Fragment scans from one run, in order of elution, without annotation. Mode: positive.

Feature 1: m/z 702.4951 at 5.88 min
• (119.0823;50)
• (133.0753;45)
• (143.1163;67)
• (150.0571;39)
• (162.8473;39)
• (184.0714;469)
• (196.0426;54)
• (196.1122;51)
• (199.1499;47)
• (202.8221;39)
• (251.9316;39)
• (268.2741;41)
• (285.3334;46)
• (286.2711;95)
• (287.2705;53)
• (288.2880;1000)
• (289.2912;211)
• (290.2926;39)
• (291.2248;41)
• (304.2801;60)
• (325.1157;43)
• (365.3098;42)
• (367.0673;42)
• (395.1205;40)
• (402.1418;60)
• (404.1575;43)
• (414.1861;45)
• (417.1895;52)
• (437.1976;78)
• (442.8441;46)
• (445.2318;56)
• (460.2516;48)
• (472.3224;56)
• (554.2537;39)
• (607.4152;44)
• (699.4940;64)

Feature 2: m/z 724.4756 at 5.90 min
• (120.0768;32)
• (142.9397;32)
• (174.1323;35)
• (184.0737;34)
• (207.1225;33)
• (214.2493;40)
• (217.1309;41)
• (277.1375;31)
• (296.3152;34)
• (310.2720;46)
• (323.2146;30)
• (335.2691;41)
• (338.2020;46)
• (353.0695;35)
• (379.0119;35)
• (391.4582;33)
• (412.7149;33)
• (420.1752;40)
• (427.0325;39)
• (427.0654;31)
• (435.9353;49)
• (437.1921;1000)
• (438.1933;142)
• (439.1288;39)
• (439.2008;106)
• (439.3538;51)
• (464.8392;38)
• (539.7573;31)
• (570.3231;40)
• (592.5544;36)
• (601.3796;33)
• (605.9926;33)
• (654.3478;37)
• (667.1122;34)
• (690.5012;35)
• (705.4479;34)

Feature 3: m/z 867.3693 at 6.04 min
• (304.2310;22)
• (312.1388;15)
• (423.6703;25)
• (437.1892;70)
• (438.1933;15)
• (447.0372;16)
• (452.2727;17)
• (452.3869;18)
• (452.5180;20)
• (452.8521;37)
• (453.1666;1000)
• (453.2525;37)
• (453.3392;17)
• (454.1690;297)
• (454.2492;15)
• (454.9147;19)
• (455.1638;104)
• (455.7079;19)
• (456.1668;45)
• (456.2470;20)
• (457.4580;20)
• (459.3307;23)
• (493.1242;16)
• (565.0464;18)
• (569.2172;15)
• (584.1783;15)
• (603.5457;20)
• (610.9477;25)
• (613.2839;16)
• (631.9241;21)
• (637.2975;18)
• (654.6627;22)
• (669.1363;15)
• (693.4501;19)
• (693.8532;18)
• (803.2766;18)

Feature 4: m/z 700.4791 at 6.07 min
• (119.0839;1000)
• (120.9693;132)
• (125.0057;153)
• (135.0770;148)
• (145.0491;129)
• (147.0623;115)
• (176.0710;115)
• (184.0712;553)
• (204.0895;132)
• (249.2567;127)
• (268.2630;395)
• (268.2937;112)
• (269.0953;110)
• (269.2616;304)
• (269.3040;115)
• (279.1898;153)
• (283.0862;129)
• (284.2514;124)
• (285.1302;115)
• (285.2309;153)
• (285.2645;110)
• (286.2717;957)
• (287.2724;337)
• (288.2437;129)
• (304.2311;141)
• (318.3084;160)
• (318.6738;153)
• (324.2375;148)
• (403.2787;146)
• (437.1942;543)
• (441.0387;117)
• (441.2183;136)
• (444.4142;136)
• (459.2158;151)
• (475.9064;120)
• (597.1215;120)

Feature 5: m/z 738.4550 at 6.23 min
• (103.0365;58)
• (138.0585;68)
• (184.0699;343)
• (184.0950;66)
• (185.0774;49)
• (187.1147;77)
• (227.8464;42)
• (279.1103;43)
• (293.2130;44)
• (302.3134;56)
• (308.2912;51)
• (313.2670;69)
• (319.3034;53)
• (324.2545;98)
• (327.3372;47)
• (327.3754;56)
• (328.3385;45)
• (341.2838;49)
• (345.2283;44)
• (353.2826;52)
• (420.2080;49)
• (436.9863;44)
• (437.0611;44)
• (437.1909;1000)
• (438.1934;392)
• (438.2547;54)
• (439.1908;89)
• (439.8167;51)
• (550.1806;65)
• (572.2002;45)
• (578.4800;56)
• (594.3707;44)
• (640.1821;49)
• (699.3947;47)
• (727.4607;46)
• (736.3668;47)

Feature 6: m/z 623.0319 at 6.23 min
• (111.0855;432)
• (119.0834;509)
• (130.0815;500)
• (133.0846;491)
• (208.0850;407)
• (234.1915;466)
• (261.0271;474)
• (271.2234;432)
• (302.2996;483)
• (307.2275;474)
• (309.1679;474)
• (315.1987;415)
• (319.3025;457)
• (322.2577;500)
• (324.2491;932)
• (325.2444;720)
• (326.1664;457)
• (338.1035;432)
• (349.1732;424)
• (353.2602;940)
• (376.2307;407)
• (387.8208;517)
• (409.9372;441)
• (427.2053;542)
• (441.2437;432)
• (453.6610;491)
• (479.4521;509)
• (480.4407;602)
• (499.2178;407)
• (502.7775;534)
• (507.2717;432)
• (532.1044;500)
• (536.4052;483)
• (585.3038;517)
• (617.2343;534)
• (623.0266;1000)

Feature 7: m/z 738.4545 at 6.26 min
• (119.0835;91)
• (124.9970;76)
• (138.0492;78)
• (164.9165;84)
• (184.0721;647)
• (185.0753;182)
• (206.0883;134)
• (227.1779;94)
• (280.2308;107)
• (300.1675;96)
• (321.2393;81)
• (323.2614;76)
• (325.2553;78)
• (327.3368;124)
• (337.0999;79)
• (339.7066;78)
• (366.1353;86)
• (382.3285;78)
• (412.4973;106)
• (420.2042;106)
• (420.2408;79)
• (421.1950;89)
• (423.2133;102)
• (425.2273;92)
• (427.9290;124)
• (430.1814;97)
• (434.7205;86)
• (437.1912;1000)
• (438.1920;383)
• (439.1913;150)
• (476.1803;76)
• (531.2062;79)
• (534.3402;101)
• (560.1953;84)
• (570.7701;83)
• (703.6494;79)

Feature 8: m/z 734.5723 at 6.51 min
• (104.1066;76)
• (125.0013;46)
• (147.1154;59)
• (152.0556;48)
• (184.0714;1000)
• (184.1056;72)
• (185.0769;136)
• (185.8576;44)
• (191.8208;41)
• (200.0992;64)
• (321.2501;44)
• (322.2415;44)
• (323.1501;40)
• (323.1823;43)
• (336.2233;46)
• (340.2927;65)
• (357.1676;44)
• (365.2870;46)
• (375.2438;61)
• (403.2747;42)
• (407.1880;45)
• (418.9535;41)
• (421.2289;72)
• (425.4194;58)
• (437.1893;126)
• (438.1923;96)
• (441.3351;44)
• (459.2498;49)
• (476.2794;45)
• (491.2985;48)
• (499.2130;43)
• (525.2932;43)
• (657.1168;46)
• (688.2722;42)
• (732.5518;41)
• (734.5613;42)

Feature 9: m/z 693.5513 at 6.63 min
• (129.1105;123)
• (175.0910;130)
• (184.0699;321)
• (241.9882;157)
• (266.2850;130)
• (284.2245;118)
• (300.2859;149)
• (312.3144;133)
• (313.3517;275)
• (314.2778;123)
• (318.8511;154)
• (326.3002;193)
• (329.1311;118)
• (337.1600;147)
• (337.2738;142)
• (365.1363;306)
• (366.1574;147)
• (367.9551;135)
• (396.2672;133)
• (398.1015;157)
• (421.1739;133)
• (457.1986;176)
• (466.2887;176)
• (467.1476;166)
• (498.2431;147)
• (509.4569;229)
• (533.7099;154)
• (550.4504;130)
• (550.5182;1000)
• (551.5185;400)
• (551.7618;120)
• (552.5318;595)
• (553.5357;287)
• (554.5452;234)
• (613.1165;123)
• (691.4360;125)

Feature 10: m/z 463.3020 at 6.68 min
• (100.0399;146)
• (105.0702;127)
• (118.0875;161)
• (119.0247;131)
• (130.0632;123)
• (140.0673;121)
• (165.1128;119)
• (169.1269;203)
• (186.0826;113)
• (195.0612;140)
• (214.2142;117)
• (221.1387;123)
• (222.1124;148)
• (241.1602;113)
• (250.1236;152)
• (265.0958;119)
• (269.1539;125)
• (272.1496;121)
• (292.2985;276)
• (293.1786;104)
• (298.1624;123)
• (306.2802;119)
• (310.1681;134)
• (310.3027;200)
• (325.2189;131)
• (327.1828;111)
• (332.1168;157)
• (343.2657;127)
• (352.1696;127)
• (392.2253;125)
• (392.3828;106)
• (417.2339;111)
• (419.2097;119)
• (419.2423;138)
• (434.3509;106)
• (463.3033;1000)

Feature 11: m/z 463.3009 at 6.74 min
• (104.1105;119)
• (123.1164;132)
• (126.1238;126)
• (139.0691;160)
• (142.0409;142)
• (142.0599;139)
• (152.1413;142)
• (153.1409;196)
• (155.0533;130)
• (158.0604;116)
• (163.1086;121)
• (164.9187;119)
• (170.0898;139)
• (177.9937;121)
• (198.9702;144)
• (214.9800;121)
• (235.1686;144)
• (245.1931;121)
• (265.2122;123)
• (270.1363;126)
• (282.8886;121)
• (287.0667;144)
• (292.2992;388)
• (293.2936;139)
• (307.7010;116)
• (319.2238;128)
• (320.2917;169)
• (333.3199;153)
• (337.1609;311)
• (338.1613;135)
• (374.1776;128)
• (385.2988;169)
• (391.3593;130)
• (404.3089;130)
• (422.2309;130)
• (463.3026;1000)

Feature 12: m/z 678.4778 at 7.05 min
• (122.0803;105)
• (124.9990;104)
• (133.0853;1000)
• (134.0853;140)
• (135.1040;110)
• (149.0894;155)
• (165.0893;275)
• (175.0955;174)
• (177.1134;468)
• (178.1100;172)
• (184.0719;371)
• (207.1709;104)
• (209.1154;104)
• (211.1293;189)
• (221.1397;275)
• (222.1433;102)
• (235.1331;115)
• (247.2036;539)
• (248.2030;147)
• (253.1427;100)
• (283.1675;167)
• (289.2486;99)
• (291.2292;932)
• (335.2577;187)
• (337.2446;104)
• (338.2493;104)
• (351.2934;104)
• (364.2822;107)
• (365.1414;170)
• (379.3107;104)
• (397.2411;99)
• (468.7301;100)
• (535.4647;142)
• (536.4938;219)
• (538.8105;100)
• (661.4563;130)

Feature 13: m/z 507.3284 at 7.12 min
• (98.9850;28)
• (100.0717;27)
• (104.1101;44)
• (119.0907;36)
• (120.0114;29)
• (120.9645;29)
• (122.0255;26)
• (140.1447;27)
• (152.0581;32)
• (153.0869;29)
• (156.0750;27)
• (163.1468;26)
• (181.0355;29)
• (184.0736;53)
• (184.1003;29)
• (195.0038;29)
• (214.1329;30)
• (230.1091;26)
• (265.2513;33)
• (284.2179;34)
• (318.0070;26)
• (341.3044;50)
• (342.3071;65)
• (356.9311;44)
• (363.3368;32)
• (367.3237;37)
• (381.1851;49)
• (381.2929;35)
• (421.2082;36)
• (459.2926;33)
• (461.2637;127)
• (462.2690;90)
• (463.2679;50)
• (491.4484;26)
• (505.3346;26)
• (507.3271;1000)

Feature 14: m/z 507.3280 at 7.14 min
• (96.0874;25)
• (120.9673;22)
• (122.0672;24)
• (145.9940;35)
• (149.0142;22)
• (151.0816;24)
• (153.1263;22)
• (155.0683;27)
• (166.0158;23)
• (185.0752;24)
• (193.0232;22)
• (200.1049;26)
• (241.2190;23)
• (243.1176;27)
• (265.0205;25)
• (269.9843;23)
• (280.9797;23)
• (290.6891;26)
• (293.2298;24)
• (295.1973;26)
• (295.3134;28)
• (341.3021;101)
• (342.3088;141)
• (364.1443;23)
• (366.1614;24)
• (367.3200;46)
• (382.2999;26)
• (390.7033;24)
• (443.2459;61)
• (444.2526;45)
• (444.4730;24)
• (461.2600;154)
• (462.2636;124)
• (477.3560;24)
• (505.3086;24)
• (507.3280;1000)

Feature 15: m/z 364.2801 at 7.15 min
• (104.1066;71)
• (108.0683;44)
• (120.0898;47)
• (125.0022;63)
• (136.9320;52)
• (138.0654;66)
• (149.1060;1000)
• (150.1084;227)
• (154.9297;52)
• (163.1443;53)
• (177.0615;48)
• (177.1356;61)
• (182.9933;47)
• (184.0686;243)
• (185.0698;51)
• (187.2179;58)
• (191.1552;73)
• (195.1168;54)
• (204.9310;56)
• (210.9623;45)
• (217.0605;48)
• (220.1909;50)
• (226.0823;54)
• (239.0410;73)
• (246.9834;47)
• (252.0547;47)
• (257.1361;47)
• (264.2652;61)
• (275.1422;50)
• (288.0143;53)
• (305.2896;66)
• (345.1764;51)
• (345.3237;708)
• (346.3277;144)
• (348.3358;50)
• (362.2765;49)

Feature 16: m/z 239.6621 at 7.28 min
• (105.0376;242)
• (113.9638;306)
• (119.0834;202)
• (121.1050;214)
• (123.1193;282)
• (129.0655;238)
• (131.0059;218)
• (131.0878;198)
• (133.1121;302)
• (135.0548;262)
• (140.1027;222)
• (143.0693;282)
• (147.0793;262)
• (151.0895;198)
• (151.1256;218)
• (154.1098;254)
• (157.0895;238)
• (165.1015;335)
• (167.0677;258)
• (167.9966;222)
• (171.1183;282)
• (173.1304;1000)
• (174.1351;238)
• (179.1841;202)
• (181.0891;262)
• (188.0948;222)
• (189.0994;306)
• (190.0985;314)
• (195.0838;214)
• (196.0983;266)
• (201.1862;218)
• (203.1129;278)
• (204.1144;984)
• (211.1154;218)
• (218.1380;557)
• (219.1295;270)

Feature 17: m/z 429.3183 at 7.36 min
• (98.0989;88)
• (104.1065;74)
• (109.0994;90)
• (112.9980;76)
• (120.0789;85)
• (142.0647;68)
• (143.1052;96)
• (146.0574;80)
• (147.0502;70)
• (156.1366;123)
• (168.0799;103)
• (174.1458;242)
• (175.1512;96)
• (181.0274;99)
• (187.0274;71)
• (209.1097;68)
• (210.9737;80)
• (252.1460;70)
• (260.3239;75)
• (284.2948;82)
• (297.2763;175)
• (319.1974;70)
• (322.2144;93)
• (324.3281;179)
• (327.0893;86)
• (331.2128;83)
• (336.3616;72)
• (340.3030;83)
• (341.1988;80)
• (354.3139;102)
• (355.3197;68)
• (377.1986;93)
• (395.4088;87)
• (410.3070;187)
• (411.3119;69)
• (429.3159;1000)

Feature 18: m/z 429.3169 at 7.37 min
• (98.0949;67)
• (105.0742;84)
• (114.0570;92)
• (114.0867;71)
• (118.0637;70)
• (124.0008;76)
• (130.0643;68)
• (139.0292;71)
• (151.0716;75)
• (152.0554;68)
• (156.0872;71)
• (156.1360;85)
• (171.1337;70)
• (174.1472;195)
• (182.9935;76)
• (202.1260;84)
• (203.1702;68)
• (209.0693;73)
• (250.2523;75)
• (263.2604;68)
• (269.0623;72)
• (272.2018;71)
• (276.1122;69)
• (297.2761;108)
• (311.2880;163)
• (324.3278;134)
• (325.3379;79)
• (331.2147;119)
• (339.2165;92)
• (339.3138;73)
• (350.2841;112)
• (372.2765;69)
• (376.2338;76)
• (410.2991;102)
• (411.2899;71)
• (429.3159;1000)

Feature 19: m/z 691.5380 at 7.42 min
• (120.0789;94)
• (125.0033;89)
• (184.0716;366)
• (185.0806;109)
• (193.9966;98)
• (244.0771;109)
• (268.2318;89)
• (271.3105;91)
• (273.1015;98)
• (276.1257;98)
• (280.3003;106)
• (282.9324;119)
• (284.2839;94)
• (294.3098;104)
• (315.2231;106)
• (326.3084;230)
• (337.2666;94)
• (341.2846;98)
• (343.0927;207)
• (349.1712;159)
• (365.2148;103)
• (367.1396;93)
• (380.3713;106)
• (382.2649;169)
• (389.2507;89)
• (400.7914;103)
• (401.0422;93)
• (509.4691;129)
• (517.5265;91)
• (530.4910;99)
• (550.5200;830)
• (551.5200;528)
• (552.5322;1000)
• (553.5410;293)
• (556.1366;93)
• (581.0499;98)

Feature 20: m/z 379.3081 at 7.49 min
• (105.0701;79)
• (109.1042;102)
• (120.0592;89)
• (124.9989;77)
• (125.0967;76)
• (136.9301;87)
• (149.1087;103)
• (168.0788;103)
• (175.1146;76)
• (177.0111;74)
• (179.1040;94)
• (182.0823;110)
• (184.0707;198)
• (184.1131;98)
• (185.0724;97)
• (208.1277;87)
• (221.1445;82)
• (239.1392;95)
• (252.1270;118)
• (257.0657;77)
• (260.1250;71)
• (263.1605;87)
• (264.2605;158)
• (265.1054;123)
• (269.0657;79)
• (282.1269;87)
• (332.1927;79)
• (337.2189;73)
• (339.2480;86)
• (343.2241;74)
• (355.2089;115)
• (359.3405;123)
• (360.3368;156)
• (362.2989;76)
• (377.3568;86)
• (379.3111;1000)

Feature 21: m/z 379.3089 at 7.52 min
• (93.0832;57)
• (110.0674;72)
• (123.0829;72)
• (125.0235;87)
• (125.1013;67)
• (133.0914;74)
• (149.1090;98)
• (150.1179;65)
• (171.0506;80)
• (184.0715;75)
• (185.0698;63)
• (192.9569;63)
• (195.0890;65)
• (196.0732;84)
• (208.2052;88)
• (214.0834;72)
• (219.1773;66)
• (243.0873;71)
• (249.1374;57)
• (257.2189;72)
• (264.2692;121)
• (269.2975;65)
• (278.2837;85)
• (293.1140;75)
• (319.1459;83)
• (330.2068;89)
• (335.2019;72)
• (337.2045;59)
• (355.2107;63)
• (357.3442;66)
• (358.2015;62)
• (359.3383;65)
• (360.3536;58)
• (362.3496;103)
• (377.2528;83)
• (379.3082;1000)

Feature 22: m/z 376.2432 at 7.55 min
• (95.0612;392)
• (95.0853;432)
• (110.0590;464)
• (121.0644;552)
• (123.1169;552)
• (124.1181;432)
• (124.9878;424)
• (129.0676;400)
• (135.0801;528)
• (136.1113;560)
• (136.9277;552)
• (143.0818;416)
• (145.0945;456)
• (149.1039;640)
• (155.0706;368)
• (159.1219;584)
• (161.0939;552)
• (177.1645;464)
• (189.0911;368)
• (201.1606;488)
• (204.0978;472)
• (205.0987;448)
• (235.1228;408)
• (249.1435;392)
• (264.1235;1000)
• (272.1625;536)
• (293.3180;536)
• (295.1457;448)
• (295.2072;472)
• (331.2059;376)
• (341.2501;416)
• (355.2313;400)
• (357.2762;392)
• (359.3402;872)
• (374.3413;416)
• (376.2437;688)

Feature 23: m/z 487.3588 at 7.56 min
• (112.1122;51)
• (114.1016;46)
• (120.0766;48)
• (131.0785;54)
• (135.1170;51)
• (158.0879;48)
• (161.0535;52)
• (171.1077;105)
• (188.9680;46)
• (197.0791;67)
• (199.0179;57)
• (202.9379;66)
• (207.1393;73)
• (209.1556;61)
• (217.0164;56)
• (224.0689;56)
• (229.1080;51)
• (230.2408;51)
• (246.1278;69)
• (259.1640;51)
• (261.2612;72)
• (264.1255;54)
• (270.3192;59)
• (274.1470;72)
• (291.2245;49)
• (301.1422;56)
• (305.1609;50)
• (306.1999;54)
• (316.1694;50)
• (338.2747;46)
• (400.3613;55)
• (447.2807;70)
• (467.3020;61)
• (467.3622;50)
• (467.4008;54)
• (487.3589;1000)

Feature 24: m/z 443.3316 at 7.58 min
• (104.1064;75)
• (119.0857;85)
• (129.1036;82)
• (129.1404;98)
• (133.1004;85)
• (137.0673;82)
• (147.1079;77)
• (160.0761;114)
• (162.9468;78)
• (193.1499;83)
• (210.0880;83)
• (211.1468;75)
• (219.1358;70)
• (256.9699;79)
• (257.1994;81)
• (263.2022;85)
• (269.0721;95)
• (269.1927;71)
• (288.2466;75)
• (296.2908;78)
• (297.9801;79)
• (313.2000;79)
• (315.2015;93)
• (322.2213;82)
• (322.3069;70)
• (333.2550;73)
• (349.2430;70)
• (355.3098;81)
• (366.3206;77)
• (373.2167;74)
• (391.3120;74)
• (409.3328;73)
• (411.3099;74)
• (419.2459;85)
• (441.4473;71)
• (443.3326;1000)

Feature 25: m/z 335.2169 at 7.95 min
• (54.9130;42)
• (108.0517;38)
• (109.0996;44)
• (110.1042;45)
• (113.0974;42)
• (121.1005;36)
• (125.0990;49)
• (136.1079;35)
• (137.0930;33)
• (145.0993;44)
• (150.0887;32)
• (151.1450;55)
• (152.1001;44)
• (163.0655;39)
• (163.1518;39)
• (164.1034;40)
• (172.0817;38)
• (172.1208;35)
• (176.0999;39)
• (182.1138;37)
• (183.1008;44)
• (194.0897;39)
• (195.0873;112)
• (209.0982;34)
• (211.1181;42)
• (224.1262;1000)
• (225.1286;214)
• (226.1360;49)
• (231.0863;44)
• (235.1626;36)
• (238.0860;38)
• (238.1382;36)
• (255.2046;44)
• (295.1869;32)
• (325.2404;63)
• (333.3317;32)

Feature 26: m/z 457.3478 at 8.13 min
• (109.0750;116)
• (124.9991;122)
• (130.0860;97)
• (147.1106;99)
• (163.0149;105)
• (168.0857;174)
• (169.0868;163)
• (171.0689;118)
• (171.1313;112)
• (174.1455;116)
• (177.1595;134)
• (181.0489;103)
• (184.0740;196)
• (189.1624;97)
• (191.1058;99)
• (199.0602;155)
• (206.1966;116)
• (210.9624;122)
• (215.0795;112)
• (216.1127;138)
• (264.2617;103)
• (267.2496;107)
• (269.2487;105)
• (276.1655;101)
• (284.2549;124)
• (286.3031;116)
• (287.3097;124)
• (294.2316;105)
• (317.2029;99)
• (325.3088;118)
• (382.3510;112)
• (383.0554;165)
• (418.8398;97)
• (455.3320;120)
• (455.4579;101)
• (457.3507;1000)

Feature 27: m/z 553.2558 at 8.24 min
• (118.0832;51)
• (119.0856;69)
• (128.1186;59)
• (140.1449;57)
• (149.1282;51)
• (173.0191;61)
• (181.1665;72)
• (205.1045;62)
• (219.0065;78)
• (219.2036;67)
• (221.1061;52)
• (223.0584;97)
• (231.0953;70)
• (235.1351;53)
• (272.1396;65)
• (280.2968;65)
• (286.3090;55)
• (293.2908;51)
• (298.3065;61)
• (301.2097;56)
• (303.1361;51)
• (319.3304;51)
• (321.2017;55)
• (339.2138;76)
• (357.0622;58)
• (379.1663;51)
• (379.3649;59)
• (409.3635;150)
• (410.3665;70)
• (411.3643;62)
• (419.1766;147)
• (423.2570;71)
• (433.3529;55)
• (445.8231;63)
• (478.3230;85)
• (553.2547;1000)

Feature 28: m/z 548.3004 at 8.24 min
• (99.0442;44)
• (103.0505;52)
• (107.0847;45)
• (111.0445;47)
• (119.0843;1000)
• (120.0891;115)
• (121.0961;44)
• (124.0805;58)
• (133.0628;216)
• (136.0522;53)
• (136.0849;55)
• (161.0939;47)
• (186.1638;52)
• (217.1247;46)
• (221.2214;44)
• (226.0761;45)
• (235.1469;46)
• (240.2379;61)
• (254.2447;47)
• (263.1267;135)
• (277.1836;47)
• (290.0147;49)
• (293.2432;48)
• (295.2073;46)
• (312.3073;47)
• (336.2231;44)
• (340.2924;44)
• (378.3668;45)
• (378.3925;47)
• (389.1328;51)
• (409.3614;75)
• (437.2079;86)
• (489.3137;74)
• (490.3186;55)
• (514.1444;45)
• (545.4525;48)

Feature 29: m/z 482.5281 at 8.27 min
• (111.1190;115)
• (114.0932;113)
• (127.1485;99)
• (129.0878;94)
• (156.0924;106)
• (164.9341;106)
• (169.0416;112)
• (173.0218;103)
• (181.1211;103)
• (184.0679;103)
• (192.1542;91)
• (193.1033;129)
• (197.0520;137)
• (202.1375;147)
• (215.0560;93)
• (227.2495;101)
• (236.1274;101)
• (245.0346;108)
• (252.2630;106)
• (254.2820;204)
• (256.2969;123)
• (270.3130;105)
• (282.3175;113)
• (283.1364;89)
• (284.2983;93)
• (286.3076;141)
• (326.2990;142)
• (334.7632;122)
• (335.2180;110)
• (339.2776;93)
• (339.3362;91)
• (341.3050;103)
• (345.2059;91)
• (440.3084;103)
• (463.2846;117)
• (482.5286;1000)

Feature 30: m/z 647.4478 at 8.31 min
• (115.0764;70)
• (127.0343;79)
• (140.1380;76)
• (149.0216;71)
• (150.0815;66)
• (156.0801;97)
• (158.1232;65)
• (167.1269;79)
• (169.1219;79)
• (195.1197;80)
• (264.2681;86)
• (265.2709;76)
• (275.0732;78)
• (280.1607;63)
• (283.1601;83)
• (286.3049;82)
• (305.2412;65)
• (333.2739;76)
• (335.1237;61)
• (335.2176;1000)
• (336.2215;154)
• (336.2600;78)
• (337.2280;105)
• (347.2480;80)
• (350.2923;118)
• (355.2582;67)
• (363.2839;62)
• (365.1429;69)
• (376.2402;73)
• (385.2686;66)
• (466.2678;74)
• (499.4177;80)
• (510.4781;74)
• (526.3102;65)
• (627.4651;61)
• (644.4192;89)

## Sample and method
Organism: Homo sapiens
Acquired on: maXis
This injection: treatment: culture in medium at set pH; clinical group: cystic fibrosis; dose: pH 7; material: cystic fibrosis sputum
Study: WinCF pH Experiment Dec 2015
